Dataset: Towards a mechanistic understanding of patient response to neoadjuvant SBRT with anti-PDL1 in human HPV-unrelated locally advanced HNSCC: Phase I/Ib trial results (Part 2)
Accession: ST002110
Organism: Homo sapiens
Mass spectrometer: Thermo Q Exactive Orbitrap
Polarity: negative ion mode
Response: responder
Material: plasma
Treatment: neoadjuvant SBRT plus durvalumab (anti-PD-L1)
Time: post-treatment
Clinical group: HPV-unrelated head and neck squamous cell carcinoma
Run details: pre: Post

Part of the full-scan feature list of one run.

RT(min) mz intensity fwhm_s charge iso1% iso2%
0.86 198.904 9.7e3 7 - - -
0.87 184.946 9.1e3 5 - - -
0.87 198.961 9.1e3 8 - - -
0.87 248.054 4.0e4 2 - - -
0.87 218.022 1.8e4 2 - - -
0.87 151.025 1.1e4 2 - - -
0.88 170.079 8.4e4 3 - - -
0.88 214.048 5.8e4 3 - - -
0.88 212.090 5.5e4 3 - - -
0.88 202.048 5.1e4 2 - - -
0.88 238.067 3.4e4 3 - - -
0.88 243.062 3.3e4 2 - - -
0.88 188.045 2.5e4 3 - - -
0.88 214.069 2.3e4 3 - - -
0.88 385.956 1.6e4 13 - - -
0.88 254.041 1.1e4 2 - - -
0.88 252.083 1.0e4 2 - - -
0.88 116.042 8.2e3 3 - - -
0.89 197.067 1.2e4 10 - - -
0.89 186.053 7.4e3 2 - - -
0.90 184.967 1.5e4 8 - - -
0.90 123.979 8.4e3 7 - - -
0.91 138.909 7.1e3 5 - - -
0.91 162.030 6.4e3 3 - - -
0.91 127.995 6.1e3 4 - - -
0.91 110.898 5.8e3 3 - - -
0.91 116.958 8.3e4 10 - - -
0.91 182.930 3.6e4 9 - - -
0.91 166.956 2.9e4 10 - - -
0.91 90.934 2.4e4 6 - - -
0.91 72.968 1.6e4 10 - - -
0.91 289.995 1.1e4 39 - - -
0.91 111.007 1.1e4 56 - - -
0.91 98.954 1.1e4 44 - - -
0.91 178.902 1.0e4 10 - - -
0.91 213.001 9.0e3 12 - - -
0.91 370.979 8.2e3 9 - - -
0.91 350.003 7.2e3 17 - - -
0.91 92.931 6.6e3 5 - - -
0.91 133.013 5.6e3 4 - - -
